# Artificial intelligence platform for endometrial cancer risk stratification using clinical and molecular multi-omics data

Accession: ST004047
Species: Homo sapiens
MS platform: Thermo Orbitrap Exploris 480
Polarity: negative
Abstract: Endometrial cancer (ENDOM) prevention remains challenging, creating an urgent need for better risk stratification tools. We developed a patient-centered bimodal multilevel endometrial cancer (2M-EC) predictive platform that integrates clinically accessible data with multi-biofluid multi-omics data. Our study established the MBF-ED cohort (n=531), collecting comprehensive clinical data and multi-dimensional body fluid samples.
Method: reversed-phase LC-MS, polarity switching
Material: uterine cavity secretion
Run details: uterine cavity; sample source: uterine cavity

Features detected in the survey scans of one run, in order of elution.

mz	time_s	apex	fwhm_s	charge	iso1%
393.102	96	9.1e5	2	-	-
231.044	96	9.0e5	2	-	-
104.025	96	8.9e5	3	-	-
187.109	96	8.3e5	3	-	-
157.077	96	8.0e5	3	-	-
278.034	96	7.6e5	3	-	-
409.084	96	7.4e5	3	-	-
201.124	96	7.1e5	2	-	-
387.033	96	6.8e5	3	-	-
305.046	96	6.6e5	3	-	-
498.031	96	6.3e5	3	-	-
609.075	96	6.2e5	3	-	-
317.099	96	6.1e5	3	-	-
211.001	96	6.0e5	3	-	-
408.011	96	6.0e5	3	-	-
216.051	96	5.8e5	4	-	-
145.050	96	5.7e5	4	-	-
412.220	96	5.6e5	3	-	-
320.047	96	5.5e5	3	-	-
448.004	96	5.4e5	115	-	-
116.017	96	5.2e5	3	-	-
381.012	96	5.1e5	4	-	-
632.040	96	5.1e5	3	-	-
467.091	96	5.0e5	3	-	-
121.041	96	5.0e5	4	-	-
173.009	96	4.8e5	5	-	-
572.079	96	4.5e5	3	-	-
294.038	96	4.4e5	3	-	-
344.998	96	4.3e5	258	-	-
95.025	96	4.2e5	3	-	-
644.154	96	4.1e5	3	-	-
87.045	96	4.1e5	14	-	-
684.081	96	4.1e5	3	-	-
234.044	96	4.0e5	2	-	-
379.086	96	3.9e5	3	-	-
369.098	96	3.9e5	3	-	-
644.036	96	3.9e5	3	-	-
118.041	96	3.8e5	3	-	-
125.036	96	3.8e5	3	-	-
247.021	96	3.7e5	2	-	-
144.067	97	1.2e6	5	-	-
338.989	97	1.1e6	39	-	-
454.134	97	9.8e5	3	-	-
359.026	97	9.2e5	4	1	21
387.023	97	9.2e5	3	-	-
279.098	97	9.1e5	3	-	-
92.025	97	6.5e5	3	-	-
402.995	97	5.3e5	101	-	-
369.590	97	5.1e5	8	-	-
112.985	97	3.5e6	6	-	-
365.135	98	2.5e6	5	1	22
318.061	98	4.8e5	3	-	-
429.126	98	3.7e5	5	-	-
383.114	99	1.8e6	3	1	14
364.087	99	1.5e6	4	-	-
98.956	99	9.2e5	11	-	-
340.043	99	6.7e5	3	-	-
215.033	99	4.1e5	20	-	-
176.039	99	7.7e5	5	-	-
207.077	100	2.4e6	4	1	10
146.061	100	2.3e6	5	1	10
144.045	100	1.8e6	5	-	-
289.080	100	1.4e6	3	-	-
272.054	100	6.5e5	4	-	-
198.041	101	1.3e6	5	-	-
376.118	101	3.5e6	5	1	16
112.986	101	2.1e6	10	-	-
398.100	101	6.9e5	5	1	17
394.138	101	6.1e5	5	1	21
200.013	102	1.6e6	7	1	6
376.066	103	1.7e6	7	1	12
427.119	103	1.1e6	4	1	16
276.085	103	8.0e5	7	-	-
306.003	103	6.5e5	7	-	-
538.193	103	5.7e5	3	1	34
289.944	103	4.3e5	6	-	-
298.016	103	4.2e5	7	-	-
409.010	103	4.2e5	5	-	-
222.030	103	4.3e6	6	1	13
322.061	103	3.3e6	7	1	13
284.021	103	1.7e6	5	1	10
284.030	103	1.5e6	6	1	14
72.009	103	9.2e5	5	-	-
328.078	103	7.3e5	7	-	-
302.101	103	7.3e5	5	1	18
411.141	103	7.2e5	4	-	-
433.136	103	7.1e5	4	1	19
388.086	103	4.4e5	7	1	37
532.176	103	3.9e5	3	-	-
419.047	103	3.8e5	4	-	-
249.049	103	3.7e5	7	-	-
306.084	104	1.7e6	7	1	24
338.033	104	1.1e6	6	1	15
404.064	104	8.1e5	7	1	27
131.035	104	7.9e5	5	-	-
134.047	104	7.7e5	9	-	-
179.014	104	5.9e5	118	-	-
341.123	104	5.2e5	6	-	-
443.091	104	4.6e5	4	-	-
305.055	104	4.4e5	5	-	-
116.929	107	2.9e6	57	-	-
98.956	107	1.0e6	11	-	-
218.103	109	2.3e6	11	-	-
93.009	109	4.4e5	5	-	-
148.953	110	1.3e6	3	-	-
117.056	111	4.0e6	3	-	-
174.947	112	4.7e5	133	-	-
116.025	112	4.3e5	3	-	-
427.026	113	4.2e5	62	-	-
117.056	113	4.2e6	5	1	6
203.023	117	8.7e5	147	-	-
200.945	117	1.2e6	73	-	-
302.066	117	9.7e5	61	-	-
282.948	118	6.0e5	72	-	-
291.083	119	9.2e5	6	-	-
92.928	119	7.7e5	24	-	-
227.104	119	5.9e5	11	1	9
178.951	119	3.8e5	50	-	-
604.070	121	4.5e5	51	-	-
116.972	124	7.9e5	9	-	-
194.928	124	4.8e5	57	-	-
156.996	124	5.1e5	13	-	-
276.931	124	4.7e5	65	-	-
283.029	130	6.8e5	103	-	-
236.992	131	1.1e6	102	1	17
89.024	132	4.2e6	5	-	-
879.894	132	1.2e6	13	1	27
855.849	132	8.7e5	13	1	24
116.972	133	7.8e5	15	-	-
78.959	137	2.9e6	4	-	-
210.901	138	3.7e5	77	-	-
89.024	138	4.0e6	4	-	-
89.024	140	4.2e6	19	-	-
78.959	141	2.7e6	3	-	-
112.986	141	4.0e5	7	-	-
98.956	142	6.9e5	30	-	-
78.959	144	2.8e6	20	-	-
73.029	144	5.0e5	29	-	-
126.002	146	4.7e5	11	-	-
112.986	148	4.1e5	15	-	-
116.929	151	3.0e6	19	-	-
103.040	151	1.1e6	6	-	-
156.996	151	8.1e5	7	1	6
144.067	151	5.5e5	14	-	-
115.040	153	4.8e5	16	-	-
291.083	156	1.5e6	3	-	-
99.009	157	4.1e5	10	-	-
117.056	158	2.2e6	8	-	-
116.929	160	3.3e6	9	-	-
116.972	160	7.7e5	18	-	-
117.056	162	3.7e6	9	1	6
116.972	164	6.8e5	3	-	-
89.024	165	3.9e6	9	-	-
374.992	166	4.9e5	100	-	-
820.876	166	4.2e5	19	-	-
181.051	167	1.1e6	15	-	-
96.970	168	3.4e6	15	-	-
126.905	168	1.0e6	3	-	-
880.897	169	1.7e6	19	1	23
89.024	169	3.8e6	5	-	-
116.972	169	8.4e5	25	-	-
126.905	171	1.0e6	3	-	-
174.992	171	5.1e5	129	-	-
855.849	172	4.4e6	19	1	24
116.929	172	3.5e6	11	-	-
819.873	172	2.1e6	18	-	-
156.996	172	1.0e6	15	1	10
78.959	172	2.3e6	9	-	-
882.867	172	7.0e5	19	1	25
865.878	173	5.9e5	19	-	-
78.959	175	2.2e6	6	-	-
126.905	177	9.6e5	5	-	-
96.970	177	3.2e6	3	-	-
360.071	177	2.8e6	25	1	13
73.029	178	5.3e5	27	-	-
126.905	179	9.3e5	5	-	-
96.970	180	3.4e6	13	-	-
208.931	180	7.1e5	102	-	-
259.130	180	4.8e5	11	1	16
89.024	181	4.0e6	15	-	-
208.921	181	5.3e5	86	-	-
233.979	183	7.0e5	133	-	-
226.932	184	8.1e5	122	-	-
78.959	185	2.0e6	7	-	-
116.928	185	3.6e6	14	-	-
218.103	187	1.6e6	12	-	-
115.921	187	5.1e5	91	-	-
78.959	188	1.9e6	6	-	-
230.980	188	6.5e5	129	-	-
207.967	189	1.8e6	128	-	-
268.942	189	1.6e6	123	-	-
314.978	189	4.9e5	110	-	-
116.972	191	6.8e5	11	-	-
267.934	193	4.5e5	93	-	-
96.970	193	2.7e6	3	-	-
110.025	194	4.8e5	38	-	-
117.929	194	4.8e5	107	-	-
126.905	195	7.5e5	9	-	-
165.957	195	3.7e5	94	-	-
135.044	195	1.2e6	6	-	-
220.996	195	4.2e5	216	-	-
380.030	196	2.8e6	6	1	15
533.186	196	1.4e6	5	1	22
356.121	196	8.1e5	7	1	15
107.036	196	5.3e5	6	-	-
348.092	196	4.4e5	5	-	-
348.080	196	4.3e5	6	-	-
355.985	196	4.2e5	7	-	-
462.033	196	3.9e5	5	1	20
312.095	197	1.8e6	7	1	15
586.097	197	6.1e5	5	1	44
415.996	197	4.8e5	6	1	30
439.043	197	5.9e5	6	1	24
78.959	198	2.0e6	17	-	-
470.179	199	8.0e5	5	1	24
249.978	199	1.4e6	84	-	-
189.957	199	4.9e5	111	-	-
103.040	200	1.6e6	11	-	-
369.590	201	1.4e6	53	1	14
320.539	201	6.6e5	7	-	-
572.080	201	4.2e5	17	1	27
349.076	202	5.9e5	12	1	18
73.029	203	6.1e5	15	-	-
289.050	203	3.8e5	7	-	-
282.084	204	3.3e6	7	1	12
370.091	204	4.4e5	51	-	-
324.037	204	4.4e5	18	2	28
364.087	204	4.1e5	7	-	-
664.117	205	1.5e6	5	1	27
540.054	205	1.3e6	15	1	19
662.101	205	4.0e5	7	1	28
602.279	205	4.1e5	5	1	54
360.071	206	2.7e6	5	-	-
116.050	206	1.2e6	3	-	-
227.104	206	1.1e6	7	1	12
633.086	206	1.0e6	5	1	21
655.069	206	6.4e5	3	-	-
855.849	207	7.5e5	5	1	26
333.042	207	7.3e5	5	2	24
340.050	207	2.5e6	4	2	24
190.050	207	4.1e5	5	-	-
429.154	208	3.1e6	3	1	21
470.179	208	2.6e6	3	1	25
116.051	208	1.9e6	3	-	-
307.068	208	1.7e6	5	1	13
261.041	208	1.5e6	4	1	10
361.072	208	1.4e6	5	1	18
301.051	208	9.9e5	4	-	-
73.029	208	8.6e5	3	-	-
377.044	208	8.6e5	5	1	17
367.089	208	7.9e5	4	1	18
142.066	208	7.8e5	3	-	-
345.094	208	6.2e5	5	1	33
588.075	208	6.0e5	31	-	-
204.080	208	5.7e5	4	-	-
443.075	208	5.4e5	5	-	-
451.136	208	5.4e5	3	-	-
317.023	208	5.2e5	5	-	-
159.093	208	5.1e5	5	-	-
681.107	208	4.9e5	4	-	-
323.042	208	4.8e5	5	-	-
103.040	209	1.5e6	3	-	-
584.323	209	1.5e6	3	2	60
727.400	209	1.3e6	3	1	36
356.121	209	8.9e5	7	1	21
571.131	209	6.8e5	3	-	-
329.085	209	4.0e5	9	-	-
312.095	209	1.1e6	7	1	11
305.019	209	6.2e5	4	2	28
135.044	209	6.2e5	6	-	-
174.060	209	4.0e5	7	-	-
328.045	210	3.7e6	4	1	11
380.030	210	9.1e5	7	-	-
115.921	210	8.5e5	15	-	-
588.109	210	8.4e5	3	-	-
390.134	210	6.2e5	4	-	-
251.114	210	5.5e5	3	-	-
158.082	210	4.8e5	5	-	-
292.130	210	4.8e5	4	-	-
380.146	210	4.2e5	5	-	-
208.061	211	1.9e6	5	1	13
619.841	211	8.3e5	4	2	73
325.045	211	6.0e5	5	-	-
651.096	211	4.2e5	4	-	-
553.778	211	3.9e5	5	2	50
190.055	211	1.3e6	5	-	-
332.053	211	1.3e6	4	2	27
655.360	211	9.1e5	4	2	62
293.114	211	6.1e5	5	1	19
474.744	211	4.0e5	3	2	48
256.062	211	3.9e5	7	-	-
101.061	212	1.4e6	17	-	-
295.140	212	4.9e5	3	-	-
665.113	212	4.4e5	5	-	-
447.675	212	3.7e5	5	2	35
126.002	213	2.9e6	5	1	6
169.992	213	1.3e6	5	-	-
528.267	213	7.1e5	4	1	28
180.034	213	6.7e5	6	-	-
251.995	213	5.9e5	6	-	-
382.100	213	1.1e6	5	1	13
741.895	214	1.2e6	4	2	69
443.124	214	6.1e5	5	1	21
232.028	214	4.9e5	5	-	-
115.921	215	8.8e5	3	-	-
673.853	215	3.8e5	3	-	-
572.114	216	1.3e6	3	1	19
263.054	216	6.4e5	4	-	-
163.040	216	5.1e5	5	-	-
203.033	216	4.2e5	5	-	-
73.029	217	1.5e6	22	-	-
145.051	217	9.3e5	4	-	-
291.099	217	6.5e5	4	-	-
252.088	217	4.5e5	5	-	-
595.142	219	8.6e5	4	1	26
1055.027	219	7.0e5	6	2	108
653.837	219	3.8e5	4	2	65
614.303	219	3.3e6	3	2	59
259.130	219	2.3e6	4	1	14
599.304	219	1.4e6	4	1	28
303.055	219	7.3e5	53	-	-
281.112	219	6.3e5	5	-	-
248.079	219	5.5e5	5	-	-
581.300	219	5.1e5	3	2	56
625.294	219	3.7e5	4	2	67
295.140	220	7.0e5	3	-	-
128.035	220	5.7e5	57	-	-
465.199	220	4.5e5	3	-	-
96.970	221	2.3e6	13	-	-
316.532	221	2.0e6	8	2	26
78.959	221	1.8e6	8	-	-
522.043	221	6.5e5	6	-	-
634.070	221	5.1e5	7	1	24
656.052	221	3.9e5	8	-	-
240.051	221	2.6e6	64	1	13
110.025	221	9.7e5	49	-	-
689.355	221	8.6e5	4	2	75
520.276	221	8.4e5	5	2	73
321.066	221	8.0e5	53	-	-
343.048	221	5.3e5	60	-	-
1041.559	221	5.0e5	5	1	39
339.166	221	4.7e5	4	-	-
188.093	222	1.1e6	5	-	-
660.844	222	5.0e5	3	2	44
166.051	222	3.7e5	4	-	-
470.669	223	1.4e6	7	2	38
78.959	223	1.7e6	7	-	-
532.728	223	4.0e5	5	2	34
158.939	224	1.3e6	136	-	-
115.921	224	1.1e6	10	-	-
324.529	224	7.1e5	14	2	26
372.974	224	5.6e5	47	-	-
220.065	225	4.3e5	4	-	-
342.044	225	3.5e6	63	-	-
410.696	225	9.1e5	4	2	44
684.339	225	8.0e5	3	2	70
284.041	225	5.8e5	55	-	-
822.400	225	4.6e5	4	-	-
293.114	226	1.5e6	5	1	16
899.095	226	8.6e5	4	3	95
129.059	226	6.2e5	3	-	-
315.096	226	4.2e5	5	-	-
568.247	227	5.7e5	5	2	71
268.059	227	4.6e5	4	-	-
339.166	227	6.6e5	3	-	-
586.320	227	4.9e5	4	1	32
253.135	227	4.2e5	4	-	-
103.040	228	1.3e6	18	-	-
610.320	228	1.0e6	4	2	58
99.009	228	7.0e5	3	-	-
686.362	228	4.7e5	4	1	37
386.008	228	4.7e5	66	-	-
183.030	229	4.1e6	4	1	8
268.007	229	1.3e6	5	-	-
332.545	229	6.7e5	5	2	23
78.959	230	1.6e6	3	-	-
194.046	230	1.6e6	6	-	-
252.088	230	1.1e6	3	1	14
364.026	230	9.7e5	72	-	-
693.345	230	8.3e5	4	2	53
443.124	230	7.1e5	11	1	26
335.075	230	5.3e5	8	-	-
675.791	230	3.7e5	3	2	48
101.061	232	1.2e6	12	-	-
396.152	232	7.6e5	7	-	-
117.929	232	7.0e5	39	-	-
303.017	232	5.0e5	7	-	-
130.059	233	4.1e6	6	1	2
211.059	233	4.0e6	7	1	9
281.101	233	3.0e6	5	1	14
214.033	233	2.5e6	7	1	6
287.045	233	1.3e6	7	1	11
73.029	233	8.9e5	7	-	-
187.014	233	6.9e5	7	-	-
535.270	233	4.5e5	3	-	-
241.069	233	4.1e5	19	-	-
188.093	233	2.2e6	4	1	9
919.002	233	1.1e6	3	2	94
340.542	233	9.8e5	7	2	24
334.091	233	7.7e5	5	-	-
